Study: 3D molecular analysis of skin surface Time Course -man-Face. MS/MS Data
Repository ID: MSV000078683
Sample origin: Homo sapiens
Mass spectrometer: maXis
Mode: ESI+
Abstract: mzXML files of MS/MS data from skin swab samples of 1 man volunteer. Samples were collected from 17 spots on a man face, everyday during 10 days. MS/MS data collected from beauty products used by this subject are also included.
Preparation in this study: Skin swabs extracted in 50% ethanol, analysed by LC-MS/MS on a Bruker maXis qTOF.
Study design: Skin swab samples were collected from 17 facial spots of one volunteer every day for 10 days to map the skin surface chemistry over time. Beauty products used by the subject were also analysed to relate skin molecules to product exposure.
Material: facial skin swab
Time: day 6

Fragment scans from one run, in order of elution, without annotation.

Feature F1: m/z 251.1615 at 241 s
MZ <- c(109.098, 121.100, 167.859, 195.177, 215.103, 217.145, 233.156, 240.214, 245.100, 251.162)
intensity <- c(207, 284, 448, 370, 319, 250, 327, 95, 353, 999)

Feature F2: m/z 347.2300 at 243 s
MZ <- c(147.119, 149.101, 219.256, 233.132, 248.088, 251.153, 261.110, 286.245, 291.190, 309.167, 328.191, 329.143, 345.260, 347.226)
intensity <- c(371, 438, 462, 421, 347, 248, 322, 322, 314, 305, 314, 281, 487, 999)

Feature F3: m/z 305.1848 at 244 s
MZ <- c(151.112, 157.993, 232.142, 238.068, 239.080, 245.153, 246.151, 249.104, 259.100, 265.149, 285.280, 302.235, 303.156, 303.194)
intensity <- c(194, 185, 138, 164, 159, 999, 594, 211, 159, 134, 258, 142, 134, 134)

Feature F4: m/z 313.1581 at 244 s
MZ <- c(111.080, 122.073, 123.044, 123.137, 172.096, 177.164, 183.922, 195.116, 197.145, 220.880, 244.741, 280.156, 311.150, 313.161)
intensity <- c(244, 244, 312, 261, 170, 278, 250, 182, 255, 267, 238, 165, 176, 999)

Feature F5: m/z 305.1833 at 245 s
MZ <- c(91.095, 95.093, 135.074, 168.143, 183.065, 245.151, 246.153, 248.100, 259.216, 267.133, 288.158, 288.259, 303.139, 303.238)
intensity <- c(149, 170, 149, 166, 153, 999, 260, 121, 166, 121, 125, 173, 125, 198)

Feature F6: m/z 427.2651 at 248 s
MZ <- c(124.080, 174.988, 186.191, 197.109, 237.206, 260.288, 359.652, 393.279, 409.169, 409.237, 419.695, 424.253, 425.256, 427.270)
intensity <- c(219, 155, 175, 151, 151, 147, 179, 183, 151, 187, 187, 151, 163, 999)

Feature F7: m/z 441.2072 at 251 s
MZ <- c(211.088, 249.079, 257.128, 261.110, 302.003, 318.073, 346.159, 356.654, 383.259, 412.877, 417.695, 439.181, 439.223, 441.208)
intensity <- c(110, 131, 120, 118, 107, 112, 120, 142, 107, 110, 145, 112, 104, 999)

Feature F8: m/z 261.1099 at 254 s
MZ <- c(106.045, 132.987, 155.107, 170.193, 170.957, 199.115, 215.126, 217.119, 220.029, 245.150, 245.175, 246.138, 259.204, 261.110)
intensity <- c(167, 196, 186, 163, 215, 177, 186, 177, 201, 598, 205, 201, 373, 999)

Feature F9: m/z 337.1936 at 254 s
MZ <- c(103.879, 110.073, 134.998, 156.078, 164.019, 182.110, 185.955, 219.144, 221.114, 273.188, 275.159, 290.223, 335.132, 335.185)
intensity <- c(568, 553, 553, 568, 999, 799, 614, 799, 691, 738, 860, 676, 614, 738)

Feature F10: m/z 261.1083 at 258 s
MZ <- c(80.013, 128.851, 137.097, 170.970, 203.055, 210.178, 211.068, 227.183, 232.254, 243.237, 244.209, 246.067, 259.238, 261.111)
intensity <- c(126, 80, 95, 86, 73, 95, 73, 69, 126, 113, 80, 113, 89, 999)

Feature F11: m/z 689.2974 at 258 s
MZ <- c(110.068, 129.107, 137.059, 219.076, 261.104, 284.890, 295.173, 308.170, 345.145, 362.852, 374.138, 441.265, 679.373, 689.295)
intensity <- c(79, 112, 81, 74, 83, 79, 90, 92, 83, 90, 85, 83, 105, 999)

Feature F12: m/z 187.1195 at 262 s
MZ <- c(92.110, 124.988, 126.050, 126.970, 127.091, 128.983, 134.885, 145.108, 145.953, 146.038, 151.161, 163.123, 169.058, 187.123)
intensity <- c(384, 366, 375, 384, 134, 375, 294, 357, 473, 330, 294, 410, 384, 999)

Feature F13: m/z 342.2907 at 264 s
MZ <- c(110.069, 123.084, 138.106, 188.080, 191.164, 207.096, 238.957, 244.281, 287.108, 305.173, 307.151, 321.187, 327.225, 342.289)
intensity <- c(365, 227, 305, 287, 293, 353, 257, 245, 251, 281, 263, 317, 233, 999)

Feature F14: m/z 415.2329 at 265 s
MZ <- c(88.030, 140.070, 149.054, 180.112, 189.112, 227.123, 260.149, 286.037, 311.182, 329.255, 360.173, 398.232, 413.292, 415.231)
intensity <- c(177, 177, 177, 229, 173, 180, 185, 177, 189, 173, 169, 177, 189, 999)

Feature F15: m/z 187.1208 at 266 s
MZ <- c(87.118, 95.087, 97.108, 141.094, 143.960, 158.907, 169.965, 171.090, 175.120, 187.120)
intensity <- c(179, 250, 331, 157, 228, 212, 168, 299, 282, 999)

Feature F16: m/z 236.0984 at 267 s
MZ <- c(97.979, 126.103, 137.094, 156.070, 160.064, 162.807, 164.973, 179.058, 193.106, 194.944, 205.107, 206.129, 213.919, 217.148)
intensity <- c(566, 596, 209, 999, 820, 790, 477, 447, 731, 373, 596, 716, 656, 805)

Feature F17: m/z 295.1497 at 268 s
MZ <- c(149.132, 185.133, 209.132, 235.126, 239.121, 239.240, 257.244, 280.240, 282.082, 292.128, 293.129, 293.163, 293.251, 295.150)
intensity <- c(320, 253, 230, 247, 331, 247, 247, 303, 309, 247, 264, 354, 275, 999)

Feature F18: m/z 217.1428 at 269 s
MZ <- c(93.081, 103.078, 125.096, 134.966, 153.089, 171.095, 171.134, 175.005, 179.000, 187.096, 199.135, 200.141, 200.925, 217.141)
intensity <- c(381, 435, 579, 351, 465, 381, 374, 420, 366, 366, 572, 351, 336, 999)

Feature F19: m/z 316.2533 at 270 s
MZ <- c(173.048, 175.096, 177.175, 189.223, 239.182, 257.177, 258.191, 271.090, 278.799, 296.259, 299.116, 313.131, 314.209, 316.249)
intensity <- c(124, 169, 140, 202, 182, 611, 235, 153, 103, 173, 116, 103, 136, 999)

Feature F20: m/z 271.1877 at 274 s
MZ <- c(119.999, 129.055, 159.963, 183.135, 199.202, 207.114, 213.123, 229.207, 229.211, 231.103, 234.227, 246.851, 253.148, 271.189)
intensity <- c(233, 259, 238, 223, 193, 228, 269, 203, 193, 203, 254, 157, 157, 999)

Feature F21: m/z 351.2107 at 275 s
MZ <- c(166.067, 233.898, 235.093, 250.148, 289.213, 291.217, 295.105, 298.080, 333.182, 334.196, 345.844, 349.194, 349.306, 351.213)
intensity <- c(245, 273, 170, 170, 207, 189, 155, 231, 288, 203, 212, 184, 179, 999)

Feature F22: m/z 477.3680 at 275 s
MZ <- c(129.100, 218.082, 248.244, 250.174, 251.176, 252.195, 265.133, 309.132, 313.130, 322.244, 434.859, 435.257, 443.354, 475.243)
intensity <- c(220, 202, 220, 999, 539, 206, 225, 192, 244, 202, 197, 202, 192, 230)

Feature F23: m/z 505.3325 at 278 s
MZ <- c(134.996, 173.032, 190.122, 226.150, 242.254, 250.182, 255.099, 333.142, 360.271, 371.229, 463.226, 484.222, 500.918, 505.331)
intensity <- c(125, 125, 164, 125, 140, 227, 122, 146, 128, 140, 131, 140, 134, 999)

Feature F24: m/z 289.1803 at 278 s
MZ <- c(95.085, 121.100, 131.086, 155.124, 189.157, 227.133, 229.187, 241.053, 253.168, 271.096, 271.172, 271.202, 273.172, 287.132)
intensity <- c(411, 353, 411, 361, 361, 344, 487, 395, 420, 344, 999, 462, 344, 403)

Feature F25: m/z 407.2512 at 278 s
MZ <- c(110.071, 118.082, 175.115, 191.111, 194.097, 195.097, 207.968, 237.237, 277.229, 345.201, 350.196, 387.263, 393.180, 407.254)
intensity <- c(225, 175, 208, 150, 154, 175, 179, 191, 166, 158, 187, 158, 216, 999)

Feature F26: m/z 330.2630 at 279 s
MZ <- c(117.898, 133.097, 151.147, 157.124, 158.126, 184.079, 199.135, 211.149, 243.007, 251.204, 257.054, 278.875, 311.228, 330.264)
intensity <- c(142, 185, 146, 132, 146, 135, 199, 160, 178, 153, 192, 146, 167, 999)

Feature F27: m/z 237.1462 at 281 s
MZ <- c(107.091, 138.979, 142.105, 144.112, 178.159, 178.920, 179.138, 186.232, 195.164, 219.224, 235.125, 235.206, 237.147)
intensity <- c(179, 227, 236, 171, 414, 268, 219, 276, 284, 447, 609, 276, 999)

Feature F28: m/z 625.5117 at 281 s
MZ <- c(222.157, 237.090, 303.090, 303.919, 322.169, 324.249, 325.255, 335.212, 368.019, 460.869, 493.241, 528.111, 562.122, 619.856)
intensity <- c(159, 170, 174, 217, 156, 999, 243, 152, 148, 185, 159, 235, 148, 181)

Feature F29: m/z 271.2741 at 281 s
MZ <- c(98.902, 117.052, 133.987, 143.001, 165.109, 166.085, 186.085, 211.062, 229.219, 235.154, 254.248, 257.099, 269.176, 271.276)
intensity <- c(371, 243, 304, 378, 304, 203, 230, 230, 230, 277, 695, 304, 196, 999)

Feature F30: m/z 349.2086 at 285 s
MZ <- c(97.107, 123.040, 127.075, 167.859, 181.083, 235.133, 239.138, 248.185, 267.175, 287.192, 289.216, 330.901, 347.182, 349.204)
intensity <- c(295, 281, 415, 366, 352, 289, 352, 289, 352, 310, 310, 324, 408, 999)

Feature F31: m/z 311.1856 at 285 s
MZ <- c(91.881, 133.097, 141.122, 191.125, 200.136, 207.136, 228.054, 273.122, 291.190, 293.211, 297.850, 309.128, 309.167, 311.182)
intensity <- c(453, 292, 346, 300, 415, 415, 338, 315, 346, 461, 361, 515, 400, 999)

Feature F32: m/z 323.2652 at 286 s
MZ <- c(76.036, 136.076, 149.996, 170.170, 190.166, 200.141, 220.112, 227.796, 262.212, 263.211, 300.270, 308.242, 321.199, 323.266)
intensity <- c(128, 133, 135, 161, 135, 179, 133, 128, 984, 181, 135, 176, 207, 999)

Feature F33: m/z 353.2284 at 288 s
MZ <- c(135.003, 221.188, 224.152, 283.153, 296.259, 319.744, 321.084, 327.132, 332.271, 335.222, 336.211, 351.210, 351.271, 353.229)
intensity <- c(51, 50, 70, 49, 54, 70, 74, 70, 58, 100, 66, 121, 58, 999)

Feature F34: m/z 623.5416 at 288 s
MZ <- c(109.050, 122.059, 136.076, 143.189, 262.215, 263.218, 296.190, 308.241, 323.266, 324.267, 325.268, 365.287, 369.211, 377.097)
intensity <- c(50, 60, 54, 58, 142, 91, 64, 70, 999, 165, 77, 59, 50, 56)

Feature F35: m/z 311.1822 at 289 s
MZ <- c(116.053, 159.121, 179.180, 181.088, 211.163, 215.170, 238.751, 251.198, 267.146, 277.217, 278.221, 294.050, 309.204, 311.184)
intensity <- c(184, 174, 197, 174, 174, 130, 184, 170, 134, 277, 134, 144, 431, 999)

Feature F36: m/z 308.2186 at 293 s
MZ <- c(103.031, 109.098, 111.143, 123.084, 139.111, 235.163, 238.089, 239.052, 275.126, 277.843, 290.209, 291.142, 293.204, 308.222)
intensity <- c(166, 251, 188, 211, 188, 188, 206, 233, 193, 175, 184, 175, 215, 999)

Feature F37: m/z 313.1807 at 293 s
MZ <- c(94.063, 112.074, 113.033, 121.034, 151.078, 245.076, 250.252, 265.088, 268.260, 280.263, 282.915, 311.184, 311.221, 313.182)
intensity <- c(65, 72, 63, 57, 68, 61, 58, 72, 70, 192, 65, 62, 90, 999)

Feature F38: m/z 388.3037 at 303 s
MZ <- c(147.004, 151.808, 191.169, 201.925, 225.131, 319.182, 330.235, 332.155, 349.128, 356.286, 369.269, 370.666, 386.230, 388.306)
intensity <- c(100, 141, 123, 121, 103, 100, 109, 100, 126, 118, 129, 135, 129, 999)

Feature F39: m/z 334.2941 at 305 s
MZ <- c(146.076, 150.194, 199.188, 211.210, 241.001, 250.259, 295.184, 296.259, 298.302, 299.264, 316.285, 317.279, 332.199, 334.297)
intensity <- c(101, 106, 99, 99, 110, 99, 117, 112, 126, 110, 358, 162, 106, 999)

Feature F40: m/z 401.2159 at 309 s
MZ <- c(129.064, 130.056, 217.148, 286.141, 297.246, 324.190, 329.216, 343.930, 354.271, 359.248, 384.299, 385.288, 399.327, 401.214)
intensity <- c(193, 185, 218, 218, 176, 193, 197, 210, 210, 176, 277, 164, 160, 999)

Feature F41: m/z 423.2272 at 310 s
MZ <- c(94.096, 155.075, 230.109, 243.116, 318.201, 319.200, 331.219, 359.165, 361.164, 376.231, 383.243, 421.033, 421.262, 423.228)
intensity <- c(75, 81, 108, 87, 91, 75, 110, 83, 108, 77, 102, 83, 147, 999)

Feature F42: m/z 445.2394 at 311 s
MZ <- c(99.044, 186.093, 208.169, 208.968, 291.163, 294.190, 331.028, 390.309, 399.167, 409.221, 414.198, 428.334, 443.223, 445.241)
intensity <- c(113, 106, 85, 99, 92, 106, 97, 87, 136, 124, 90, 97, 274, 999)

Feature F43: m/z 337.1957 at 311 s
MZ <- c(120.084, 225.187, 249.189, 260.211, 267.221, 268.146, 271.333, 272.166, 288.888, 291.163, 298.115, 335.177, 335.214, 337.195)
intensity <- c(355, 270, 388, 401, 283, 329, 270, 348, 256, 302, 375, 322, 276, 999)

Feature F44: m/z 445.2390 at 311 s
MZ <- c(156.080, 162.075, 171.144, 172.138, 197.107, 262.192, 299.188, 373.254, 390.875, 399.878, 409.230, 426.146, 443.228, 445.240)
intensity <- c(61, 60, 89, 111, 60, 72, 65, 59, 60, 53, 60, 64, 138, 999)

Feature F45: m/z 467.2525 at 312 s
MZ <- c(96.860, 213.268, 219.121, 239.157, 245.078, 249.155, 282.186, 352.932, 380.840, 389.118, 417.220, 445.713, 449.406, 467.253)
intensity <- c(77, 110, 96, 112, 71, 83, 77, 81, 87, 121, 73, 110, 152, 999)

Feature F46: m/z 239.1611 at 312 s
MZ <- c(81.976, 116.049, 129.023, 165.158, 178.088, 186.047, 197.023, 197.968, 197.996, 227.118, 230.989, 231.930, 237.108, 239.162)
intensity <- c(113, 154, 110, 110, 107, 122, 116, 192, 110, 145, 116, 134, 218, 999)

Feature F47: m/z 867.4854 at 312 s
MZ <- c(200.130, 202.160, 325.119, 329.198, 454.262, 473.235, 692.390, 739.043, 752.413, 798.593, 819.664, 828.337, 863.180, 867.487)
intensity <- c(163, 251, 158, 167, 190, 167, 167, 186, 163, 283, 190, 172, 209, 999)

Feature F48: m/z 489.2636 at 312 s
MZ <- c(99.894, 171.140, 182.091, 197.140, 226.954, 435.254, 468.158, 475.225, 486.252, 486.314, 486.669, 486.801, 487.294, 489.265)
intensity <- c(126, 96, 110, 94, 90, 88, 88, 106, 96, 148, 96, 126, 104, 999)

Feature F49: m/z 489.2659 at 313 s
MZ <- c(138.017, 171.137, 259.044, 271.084, 291.207, 296.303, 337.198, 355.244, 417.269, 431.169, 469.183, 471.289, 486.792, 489.269)
intensity <- c(174, 157, 139, 153, 188, 150, 143, 139, 153, 188, 185, 143, 202, 999)

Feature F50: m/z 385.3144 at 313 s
MZ <- c(111.105, 117.055, 157.104, 159.101, 214.946, 265.182, 275.123, 276.981, 301.171, 368.315, 372.193, 383.197, 383.235, 385.315)
intensity <- c(230, 296, 236, 241, 241, 274, 258, 269, 263, 285, 258, 236, 335, 999)

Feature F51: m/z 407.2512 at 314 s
MZ <- c(93.944, 121.040, 178.907, 271.129, 278.294, 279.222, 292.125, 294.146, 339.061, 354.853, 358.902, 404.204, 405.310, 407.250)
intensity <- c(232, 378, 169, 252, 189, 169, 212, 193, 212, 177, 240, 189, 326, 999)

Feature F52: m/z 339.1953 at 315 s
MZ <- c(111.048, 123.980, 237.157, 277.170, 277.213, 279.152, 289.257, 307.259, 308.206, 335.245, 336.752, 337.103, 337.242, 339.198)
intensity <- c(305, 283, 248, 248, 283, 354, 333, 333, 425, 269, 248, 390, 539, 999)

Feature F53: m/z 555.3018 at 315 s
MZ <- c(155.110, 205.051, 241.149, 263.134, 311.218, 355.663, 356.203, 375.194, 393.188, 467.245, 489.266, 518.283, 552.376, 555.304)
intensity <- c(469, 362, 362, 486, 354, 327, 362, 398, 327, 345, 336, 345, 362, 999)

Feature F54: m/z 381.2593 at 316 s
MZ <- c(110.069, 139.108, 156.070, 169.967, 243.075, 261.107, 285.189, 332.815, 343.151, 360.154, 375.394, 379.225, 379.251, 381.262)
intensity <- c(93, 106, 106, 139, 83, 114, 83, 108, 106, 95, 137, 163, 168, 999)

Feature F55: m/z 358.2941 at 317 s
MZ <- c(109.102, 110.071, 113.075, 116.087, 155.137, 175.110, 239.785, 260.194, 294.280, 295.245, 319.168, 343.236, 356.280, 358.294)
intensity <- c(61, 57, 52, 55, 52, 93, 71, 45, 48, 53, 46, 48, 98, 999)

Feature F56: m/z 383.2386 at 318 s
MZ <- c(110.075, 201.018, 211.123, 283.766, 297.109, 308.275, 313.197, 314.225, 334.276, 367.265, 380.297, 381.192, 381.261, 383.239)
intensity <- c(73, 86, 81, 78, 76, 76, 75, 75, 78, 103, 125, 85, 669, 999)

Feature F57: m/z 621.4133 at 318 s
MZ <- c(135.114, 287.223, 315.254, 320.089, 320.292, 334.134, 335.212, 379.202, 439.298, 527.887, 618.098, 618.360, 619.568, 621.416)
intensity <- c(124, 113, 121, 116, 150, 140, 119, 134, 142, 127, 166, 319, 150, 999)

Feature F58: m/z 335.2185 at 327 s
MZ <- c(125.084, 135.056, 203.035, 214.138, 243.209, 249.073, 258.742, 303.073, 315.187, 319.217, 320.228, 321.722, 333.206, 335.221)
intensity <- c(69, 72, 74, 72, 85, 49, 55, 52, 63, 72, 55, 64, 127, 999)

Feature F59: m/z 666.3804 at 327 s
MZ <- c(137.064, 199.101, 199.170, 289.287, 290.290, 376.251, 492.225, 499.280, 569.678, 600.349, 642.692, 663.861, 664.382, 666.382)
intensity <- c(109, 112, 203, 105, 105, 107, 107, 109, 144, 107, 251, 105, 126, 999)

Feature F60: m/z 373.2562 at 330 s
MZ <- c(94.088, 106.049, 144.912, 146.045, 154.159, 195.139, 236.248, 312.265, 331.317, 354.305, 371.172, 371.289, 371.299, 373.258)
intensity <- c(121, 108, 108, 111, 113, 124, 108, 111, 111, 127, 119, 121, 250, 999)
